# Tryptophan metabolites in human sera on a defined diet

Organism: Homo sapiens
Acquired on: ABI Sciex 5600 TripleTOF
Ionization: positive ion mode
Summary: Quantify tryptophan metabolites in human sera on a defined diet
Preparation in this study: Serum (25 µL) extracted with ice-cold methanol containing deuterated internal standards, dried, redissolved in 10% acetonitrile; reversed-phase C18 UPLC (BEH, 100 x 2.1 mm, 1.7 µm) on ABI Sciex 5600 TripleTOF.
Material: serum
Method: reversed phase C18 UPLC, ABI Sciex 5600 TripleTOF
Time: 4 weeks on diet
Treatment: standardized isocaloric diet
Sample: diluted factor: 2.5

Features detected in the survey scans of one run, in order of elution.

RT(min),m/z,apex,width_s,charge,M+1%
12.04,415.283,2.3e3,11,1,30
12.04,291.238,1.9e3,12,-,-
12.04,338.233,1.1e3,9,-,-
12.04,358.337,8.6e2,11,1,33
12.08,311.219,5.2e3,9,-,-
12.08,271.221,4.7e3,11,-,-
12.08,227.189,1.2e3,14,-,-
12.15,257.204,2.7e3,9,-,-
12.15,309.167,1.8e3,7,-,-
12.15,441.300,1.3e3,14,-,-
12.15,373.317,1.3e3,11,-,-
12.15,221.177,1.0e3,9,-,-
12.15,481.299,9.3e2,18,-,-
12.19,370.339,5.9e3,7,-,-
12.19,371.343,2.6e3,16,1,21
12.19,276.225,1.5e3,14,-,-
12.19,217.130,9.8e2,9,-,-
12.19,414.371,9.5e2,7,-,-
12.19,359.283,8.9e2,16,-,-
12.19,149.038,8.7e2,11,-,-
12.23,443.317,1.2e4,9,1,28
12.23,484.320,3.4e3,9,-,-
12.23,245.105,2.6e3,9,-,-
12.27,389.322,3.1e3,9,1,23
12.27,367.338,1.0e3,14,-,-
12.31,415.283,1.3e3,9,-,-
12.31,403.313,1.3e3,12,1,23
12.31,383.285,1.2e3,14,-,-
12.31,435.370,1.1e3,11,-,-
12.31,447.346,9.5e2,16,1,31
12.31,257.099,8.9e2,14,-,-
12.34,254.239,6.4e3,9,-,-
12.34,397.266,1.8e3,14,1,19
12.34,357.267,8.8e2,11,-,-
12.38,350.271,2.7e3,21,1,29
12.42,425.265,6.3e3,9,-,-
12.42,229.168,5.5e3,9,-,-
12.42,294.276,2.9e3,16,1,26
12.42,373.317,2.8e3,11,1,30
12.42,355.304,2.4e3,9,-,-
12.42,385.268,2.4e3,11,-,-
12.42,443.354,1.9e3,11,-,-
12.42,335.276,1.8e3,9,-,-
12.42,356.306,1.8e3,11,-,-
12.42,312.289,1.5e3,9,-,-
12.42,251.153,1.2e3,11,-,-
12.42,257.203,9.8e2,11,-,-
12.46,369.269,2.2e3,14,1,29
12.46,237.174,1.2e3,9,-,-
12.46,332.258,9.1e2,16,-,-
12.50,357.320,3.9e4,9,1,30
12.50,375.333,1.1e4,9,-,-
12.50,264.223,3.5e3,9,-,-
12.50,242.237,3.2e3,9,1,21
12.54,409.316,2.9e3,14,-,-
12.54,387.330,1.5e3,7,-,-
12.54,457.333,1.1e3,11,-,-
12.57,433.367,3.3e4,14,-,-
12.57,325.236,2.9e4,7,1,21
12.57,285.238,1.7e4,7,-,-
12.57,469.297,1.0e4,12,1,25
12.57,429.300,6.2e3,9,1,30
12.57,338.306,4.0e3,9,-,-
12.57,339.308,2.5e3,12,1,26
12.57,298.308,1.6e3,9,-,-
12.57,478.255,1.1e3,7,-,-
12.61,334.274,6.3e3,9,-,-
12.61,294.276,3.4e3,9,-,-
12.61,312.289,1.7e3,9,1,26
12.69,339.217,2.0e4,21,-,-
12.69,257.203,2.7e3,9,-,-
12.69,413.353,2.0e3,11,-,-
12.69,445.368,1.6e3,9,-,-
12.69,329.043,1.2e3,7,-,-
12.69,349.031,1.2e3,7,-,-
12.69,327.045,1.2e3,9,-,-
12.69,351.028,1.1e3,7,-,-
12.73,251.155,2.8e3,11,-,-
12.73,209.139,2.5e3,7,-,-
12.77,439.282,1.5e4,9,-,-
12.77,483.314,9.5e3,7,1,24
12.77,443.316,8.1e3,9,1,28
12.77,229.168,6.9e3,9,-,-
12.77,411.284,3.7e3,9,-,-
12.77,379.289,2.0e3,16,1,32
12.77,461.329,1.4e3,14,1,43
12.77,311.218,1.3e3,9,-,-
12.80,286.176,2.2e4,9,1,22
12.80,309.164,1.8e3,7,-,-
12.80,292.257,1.2e3,11,-,-
12.80,324.326,1.0e3,16,-,-
12.84,383.284,5.7e4,9,-,-
12.84,424.392,2.5e4,7,-,-
12.84,268.257,2.5e3,9,-,-
12.84,308.254,1.6e3,14,-,-
12.84,466.347,1.1e3,12,-,-
12.88,342.318,2.5e3,44,2,44
12.88,417.334,2.2e3,12,-,-
12.88,339.253,2.2e3,9,-,-
12.88,461.363,1.2e3,12,1,32
